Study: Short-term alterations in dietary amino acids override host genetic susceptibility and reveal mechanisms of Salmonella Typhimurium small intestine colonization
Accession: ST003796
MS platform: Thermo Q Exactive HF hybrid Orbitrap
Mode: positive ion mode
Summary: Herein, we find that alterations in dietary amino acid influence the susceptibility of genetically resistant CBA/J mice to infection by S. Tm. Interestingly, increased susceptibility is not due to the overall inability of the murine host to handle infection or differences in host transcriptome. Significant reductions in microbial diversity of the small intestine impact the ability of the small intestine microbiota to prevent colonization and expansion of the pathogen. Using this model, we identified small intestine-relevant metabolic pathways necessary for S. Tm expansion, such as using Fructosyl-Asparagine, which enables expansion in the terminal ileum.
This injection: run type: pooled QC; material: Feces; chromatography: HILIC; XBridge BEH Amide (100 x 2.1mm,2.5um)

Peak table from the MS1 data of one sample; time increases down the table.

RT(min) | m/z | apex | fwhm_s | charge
0.03 | 116.071 | 3.9e5 | 1 | -
0.05 | 144.982 | 3.4e5 | 3 | -
0.06 | 107.967 | 4.3e5 | 2 | -
0.06 | 116.071 | 3.9e5 | 2 | -
0.07 | 118.086 | 3.3e5 | 1 | -
0.07 | 107.967 | 4.2e5 | 1 | -
0.07 | 116.071 | 3.9e5 | 2 | -
0.08 | 118.086 | 3.3e5 | 1 | -
0.09 | 107.967 | 4.3e5 | 1 | -
0.10 | 118.086 | 3.2e5 | 1 | -
0.11 | 107.967 | 4.3e5 | 2 | -
0.12 | 116.071 | 3.9e5 | 2 | -
0.12 | 118.086 | 3.3e5 | 1 | -
0.13 | 107.967 | 4.1e5 | 2 | -
0.14 | 144.982 | 3.7e5 | 4 | -
0.14 | 116.071 | 3.8e5 | 1 | -
0.15 | 118.086 | 3.4e5 | 2 | -
0.16 | 92.037 | 6.8e5 | 4 | -
0.16 | 107.967 | 4.2e5 | 1 | -
0.16 | 116.071 | 3.7e5 | 1 | -
0.17 | 107.967 | 4.2e5 | 1 | -
0.17 | 118.086 | 3.3e5 | 1 | -
0.18 | 116.071 | 3.7e5 | 2 | -
0.19 | 118.086 | 3.3e5 | 1 | -
0.20 | 107.967 | 4.0e5 | 0 | -
0.20 | 144.982 | 3.6e5 | 1 | -
0.21 | 118.086 | 3.4e5 | 1 | -
0.22 | 107.967 | 4.3e5 | 2 | -
0.22 | 144.982 | 3.6e5 | 4 | -
0.24 | 92.037 | 6.2e5 | 3 | -
0.24 | 107.967 | 4.1e5 | 2 | -
0.24 | 116.071 | 3.7e5 | 1 | -
0.25 | 118.086 | 3.4e5 | 3 | -
0.30 | 116.071 | 3.8e5 | 1 | -
0.30 | 118.086 | 3.4e5 | 3 | -
0.31 | 92.037 | 6.7e5 | 3 | -
0.31 | 107.967 | 4.2e5 | 2 | -
0.31 | 118.086 | 3.5e5 | 2 | -
0.32 | 116.071 | 3.5e5 | 1 | -
0.34 | 144.982 | 3.6e5 | 4 | -
0.35 | 92.037 | 6.6e5 | 1 | -
0.35 | 118.086 | 3.3e5 | 1 | -
0.35 | 116.071 | 3.8e5 | 1 | -
0.35 | 144.982 | 3.5e5 | 1 | -
0.36 | 107.967 | 4.2e5 | 2 | -
0.36 | 118.086 | 3.3e5 | 1 | -
0.36 | 116.071 | 3.8e5 | 1 | -
0.38 | 107.967 | 4.1e5 | 1 | -
0.38 | 118.086 | 3.4e5 | 2 | -
0.41 | 118.086 | 3.4e5 | 1 | -
0.41 | 107.967 | 4.3e5 | 3 | -
0.41 | 116.071 | 3.6e5 | 2 | -
0.41 | 144.982 | 3.5e5 | 2 | -
0.42 | 116.071 | 3.6e5 | 1 | -
0.43 | 118.086 | 3.4e5 | 1 | -
0.43 | 118.086 | 3.2e5 | 1 | -
0.45 | 107.967 | 4.2e5 | 1 | -
0.45 | 116.071 | 3.7e5 | 4 | -
0.46 | 107.967 | 4.3e5 | 1 | -
0.47 | 118.086 | 3.4e5 | 3 | -
0.47 | 92.037 | 6.7e5 | 9 | -
0.48 | 107.967 | 4.2e5 | 2 | -
0.51 | 92.037 | 6.4e5 | 1 | -
0.51 | 118.086 | 3.4e5 | 3 | -
0.52 | 107.967 | 4.3e5 | 3 | -
0.52 | 144.982 | 3.7e5 | 6 | -
0.56 | 92.037 | 6.6e5 | 4 | -
0.56 | 107.967 | 4.3e5 | 2 | -
0.56 | 118.086 | 3.4e5 | 1 | -
0.57 | 116.071 | 3.8e5 | 4 | -
0.58 | 118.086 | 3.4e5 | 2 | -
0.59 | 107.967 | 4.3e5 | 3 | -
0.60 | 92.037 | 6.5e5 | 3 | -
0.61 | 118.086 | 3.4e5 | 2 | -
0.62 | 118.086 | 3.5e5 | 1 | -
0.63 | 144.982 | 3.6e5 | 9 | -
0.64 | 107.967 | 4.3e5 | 2 | -
0.67 | 116.071 | 3.7e5 | 3 | -
0.68 | 107.967 | 4.2e5 | 2 | -
0.71 | 118.086 | 3.5e5 | 3 | -
0.71 | 116.071 | 3.8e5 | 2 | -
0.72 | 107.967 | 4.2e5 | 3 | -
0.73 | 116.071 | 3.8e5 | 1 | -
0.74 | 118.086 | 3.4e5 | 2 | -
0.76 | 118.086 | 3.5e5 | 2 | -
0.76 | 116.071 | 3.6e5 | 4 | -
0.77 | 92.037 | 6.6e5 | 8 | -
0.77 | 144.982 | 3.9e5 | 14 | -
0.78 | 92.037 | 6.6e5 | 3 | -
0.79 | 118.086 | 3.4e5 | 2 | -
0.82 | 116.071 | 3.7e5 | 2 | -
0.84 | 116.071 | 3.7e5 | 2 | -
0.86 | 92.037 | 6.5e5 | 4 | -
0.86 | 118.086 | 3.6e5 | 3 | -
0.90 | 118.086 | 3.4e5 | 2 | -
0.91 | 102.128 | 4.7e5 | 1 | -
0.92 | 92.037 | 6.5e5 | 3 | -
0.92 | 118.086 | 3.4e5 | 1 | -
0.94 | 118.086 | 3.5e5 | 3 | -
0.95 | 107.967 | 4.5e5 | 5 | -
0.95 | 116.071 | 3.8e5 | 7 | -
0.96 | 102.128 | 4.8e5 | 8 | -
0.98 | 116.071 | 3.9e5 | 10 | -
0.99 | 144.982 | 3.6e5 | 12 | -
0.99 | 118.086 | 3.4e5 | 2 | -
1.02 | 92.037 | 6.5e5 | 6 | -
1.03 | 118.086 | 3.4e5 | 2 | -
1.05 | 107.967 | 4.3e5 | 7 | -
1.06 | 118.086 | 3.5e5 | 2 | -
1.12 | 92.037 | 6.3e5 | 1 | -
1.12 | 118.086 | 3.4e5 | 2 | -
1.15 | 118.086 | 3.4e5 | 2 | -
1.16 | 102.128 | 4.7e5 | 51 | -
1.21 | 144.982 | 3.4e5 | 19 | -
1.21 | 480.280 | 7.0e5 | 9 | 1
1.21 | 604.385 | 6.2e5 | 5 | 1
1.24 | 389.112 | 1.9e6 | 5 | 1
1.24 | 463.131 | 1.8e6 | 6 | 1
1.24 | 480.157 | 1.7e6 | 5 | 1
1.24 | 403.233 | 1.2e6 | 6 | -
1.24 | 297.083 | 1.1e6 | 5 | -
1.24 | 223.064 | 9.7e5 | 6 | -
1.24 | 406.244 | 8.6e5 | 11 | 1
1.24 | 464.285 | 5.5e5 | 9 | -
1.24 | 390.249 | 5.1e5 | 10 | -
1.24 | 149.060 | 4.7e5 | 5 | -
1.24 | 654.332 | 4.5e5 | 6 | -
1.24 | 149.023 | 3.9e5 | 5 | -
1.24 | 406.138 | 3.7e5 | 3 | -
1.24 | 445.120 | 3.6e5 | 5 | -
1.24 | 448.290 | 3.3e5 | 8 | -
1.24 | 538.323 | 2.9e5 | 7 | -
1.26 | 436.254 | 2.6e6 | 7 | 1
1.26 | 271.060 | 2.5e6 | 7 | 1
1.26 | 554.176 | 2.4e6 | 7 | 1
1.26 | 371.101 | 1.2e6 | 6 | 1
1.26 | 526.286 | 1.1e6 | 7 | 1
1.26 | 492.280 | 9.3e5 | 8 | -
1.26 | 346.222 | 8.4e5 | 8 | -
1.26 | 269.081 | 6.9e5 | 6 | -
1.26 | 566.317 | 5.8e5 | 8 | -
1.26 | 420.223 | 5.6e5 | 12 | -
1.26 | 476.285 | 5.4e5 | 8 | -
1.26 | 399.251 | 4.7e5 | 5 | -
1.26 | 584.328 | 4.6e5 | 8 | 1
1.26 | 548.307 | 4.5e5 | 7 | -
1.26 | 564.302 | 4.3e5 | 8 | -
1.26 | 279.159 | 4.2e5 | 6 | -
1.26 | 558.134 | 4.1e5 | 6 | -
1.26 | 494.260 | 3.8e5 | 10 | -
1.26 | 402.249 | 3.8e5 | 8 | -
1.26 | 355.070 | 3.7e5 | 5 | -
1.26 | 255.196 | 3.7e5 | 7 | -
1.26 | 600.322 | 3.6e5 | 6 | -
1.26 | 490.265 | 3.4e5 | 8 | -
1.26 | 640.354 | 3.1e5 | 8 | -
1.26 | 281.051 | 3.1e5 | 5 | -
1.26 | 622.343 | 3.0e5 | 7 | -
1.29 | 482.260 | 1.7e6 | 7 | 1
1.29 | 113.060 | 1.2e6 | 8 | -
1.29 | 396.223 | 1.2e6 | 7 | 1
1.29 | 350.326 | 1.2e6 | 5 | -
1.29 | 448.254 | 1.1e6 | 8 | 1
1.29 | 364.196 | 1.1e6 | 14 | 1
1.29 | 295.227 | 1.1e6 | 8 | -
1.29 | 510.291 | 1.1e6 | 8 | 1
1.29 | 420.259 | 1.0e6 | 8 | 1
1.29 | 304.175 | 9.9e5 | 8 | -
1.29 | 464.249 | 9.7e5 | 8 | 1
1.29 | 494.296 | 9.7e5 | 8 | 1
1.29 | 434.238 | 9.6e5 | 8 | -
1.29 | 418.243 | 9.0e5 | 8 | -
1.29 | 209.154 | 8.6e5 | 8 | -
1.29 | 508.276 | 8.2e5 | 8 | 1
1.29 | 367.284 | 7.8e5 | 7 | -
1.29 | 390.212 | 7.5e5 | 10 | 1
1.29 | 432.238 | 7.5e5 | 7 | 1
1.29 | 288.181 | 7.0e5 | 8 | -
1.29 | 350.217 | 6.7e5 | 8 | -
1.29 | 450.233 | 6.6e5 | 8 | -
1.29 | 478.265 | 6.3e5 | 10 | -
1.29 | 374.217 | 6.2e5 | 8 | -
1.29 | 195.138 | 5.8e5 | 12 | -
1.29 | 330.264 | 5.5e5 | 7 | -
1.29 | 248.149 | 5.5e5 | 8 | -
1.29 | 360.201 | 5.5e5 | 10 | -
1.29 | 438.234 | 5.1e5 | 12 | -
1.29 | 302.196 | 5.1e5 | 10 | -
1.29 | 550.322 | 4.5e5 | 8 | -
1.29 | 404.228 | 4.5e5 | 14 | -
1.29 | 462.270 | 4.4e5 | 8 | -
1.29 | 520.276 | 4.3e5 | 8 | -
1.29 | 272.186 | 4.3e5 | 5 | -
1.29 | 349.274 | 4.2e5 | 11 | -
1.29 | 478.301 | 4.0e5 | 7 | -
1.29 | 316.175 | 3.9e5 | 10 | -
1.29 | 582.312 | 3.8e5 | 8 | -
1.29 | 568.333 | 3.8e5 | 8 | -
1.29 | 524.271 | 3.8e5 | 7 | -
1.29 | 223.169 | 3.6e5 | 8 | -
